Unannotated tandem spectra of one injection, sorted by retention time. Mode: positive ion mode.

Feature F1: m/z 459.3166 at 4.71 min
459.316  10000
440.770  160
292.172  142
219.071  1655
201.061  445
177.061  5039

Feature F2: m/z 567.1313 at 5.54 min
567.132  10000
499.313  5503
334.736  645
332.766  489
315.358  517
231.144  523
191.040  1287

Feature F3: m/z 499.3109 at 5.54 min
499.311  10000
446.537  316
397.347  321
285.070  371
233.050  878
215.040  1064
191.040  5576
189.062  469
173.029  1106
158.964  445

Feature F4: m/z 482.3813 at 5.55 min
482.381  3469
395.313  10000
379.318  2944

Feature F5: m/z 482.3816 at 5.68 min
482.381  2773
404.699  261
395.313  10000
379.319  3098
346.241  1256
345.236  281
254.192  224
212.901  227
170.870  227
103.895  218

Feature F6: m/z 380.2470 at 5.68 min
380.246  403
357.231  4370
353.319  331
339.220  10000
321.210  5273
258.970  334
191.843  292

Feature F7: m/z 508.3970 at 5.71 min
508.397  3662
421.328  10000
405.333  3171

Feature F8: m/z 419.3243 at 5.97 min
419.324  10000
355.214  1046
337.204  574
179.079  525
159.118  136
137.068  1142
108.925  133
104.927  125
90.977  193
85.874  127

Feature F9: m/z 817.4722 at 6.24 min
817.471  10000
467.289  1289
445.348  475
373.174  4253
325.152  629
274.043  410
226.105  2477
188.069  718
88.961  416

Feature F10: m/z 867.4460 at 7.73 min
799.464  7031
624.396  1969
578.318  1923
475.256  3184
391.160  3645
333.118  1384
311.138  873
232.129  3120
220.034  10000
148.034  3215

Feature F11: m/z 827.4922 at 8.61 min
827.492  10000
769.451  429
657.325  849
567.339  414
510.257  704
509.298  456
481.303  449
397.173  1272
311.136  1077
188.068  616

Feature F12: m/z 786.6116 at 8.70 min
699.554  1368
417.297  210
184.073  10000
125.000  384
112.904  201
86.096  1289

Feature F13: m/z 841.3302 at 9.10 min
568.139  10000
567.132  9038
490.395  488
246.829  404
190.895  401
149.068  393
124.046  425
123.879  367
96.992  333

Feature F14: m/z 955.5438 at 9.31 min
677.245  1121
645.221  4570
627.208  8628
609.195  456
595.184  683
573.198  606
572.189  4900
555.187  10000
523.157  4397
513.177  6206

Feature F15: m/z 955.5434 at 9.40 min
677.241  2219
645.220  5957
627.208  8784
609.195  999
595.179  1077
572.191  6948
555.187  10000
551.195  995
523.157  3499
513.177  7520

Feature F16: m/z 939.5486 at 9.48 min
629.225  7383
569.204  1155
556.195  10000
524.161  387
499.020  350
497.183  1639
407.465  273
237.082  309
180.223  309
91.863  278

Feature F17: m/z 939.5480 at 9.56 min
629.225  6533
597.203  252
569.203  762
556.195  10000
524.172  249
497.182  1785

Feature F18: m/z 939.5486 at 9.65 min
629.225  6177
597.209  211
569.204  418
556.195  10000
524.170  240
497.182  1407

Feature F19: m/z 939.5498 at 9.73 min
661.249  618
629.224  5938
569.202  622
556.282  536
556.195  10000
497.182  1975
419.082  315
389.975  392
299.748  306
273.085  310

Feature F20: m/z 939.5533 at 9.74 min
816.428  319
786.143  316
661.248  634
629.225  6646
597.211  489
569.201  444
556.195  10000
497.183  1736
420.885  267
130.148  276

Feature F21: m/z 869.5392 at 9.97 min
869.538  10000
801.557  758
742.179  368
643.311  861
588.385  358
587.385  1431
496.243  689
383.157  1887
355.162  404
311.137  956

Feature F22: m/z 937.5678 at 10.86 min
895.558  1110
617.260  10000
601.231  374
589.263  621
585.234  1284
557.238  1127
544.230  502
529.247  1498
485.256  350
297.158  493

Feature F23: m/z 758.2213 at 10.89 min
415.037  1534
359.028  4136
355.069  1564
299.062  10000
281.050  1344
239.094  2283
225.043  1602
167.055  2991
149.045  1975
91.057  2869

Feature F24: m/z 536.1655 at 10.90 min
415.037  881
359.030  828
344.977  1448
299.062  10000
283.031  566
281.051  1370
239.095  811
167.056  2795
149.045  1180
91.057  1180

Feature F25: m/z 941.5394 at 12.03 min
941.540  966
881.517  865
859.535  515
663.231  512
631.217  952
603.222  517
581.239  2625
559.229  1835
527.205  10000
499.212  479

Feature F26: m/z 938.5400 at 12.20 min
769.603  391
628.215  586
601.229  10000
586.202  438
555.189  2488
527.193  865
525.212  4343
523.208  408
513.178  1339
469.189  989

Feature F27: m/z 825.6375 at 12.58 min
825.640  10000
603.472  1246
552.431  353
486.837  351
483.054  438
293.776  392
259.747  360
245.151  2438
227.862  333
113.852  347

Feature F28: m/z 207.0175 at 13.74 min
190.097  296
184.001  1080
165.991  754
165.113  509
156.991  471
148.087  362
133.974  2302
116.972  519
115.964  10000

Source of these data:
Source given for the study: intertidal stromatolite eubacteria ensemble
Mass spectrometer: Q Exactive
Preparation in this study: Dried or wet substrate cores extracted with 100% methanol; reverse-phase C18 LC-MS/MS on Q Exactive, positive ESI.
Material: stromatolite substrate core
Extract: methanol (100%)
Time: day 2
Setting: Middle of pool
Core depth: middle
Method: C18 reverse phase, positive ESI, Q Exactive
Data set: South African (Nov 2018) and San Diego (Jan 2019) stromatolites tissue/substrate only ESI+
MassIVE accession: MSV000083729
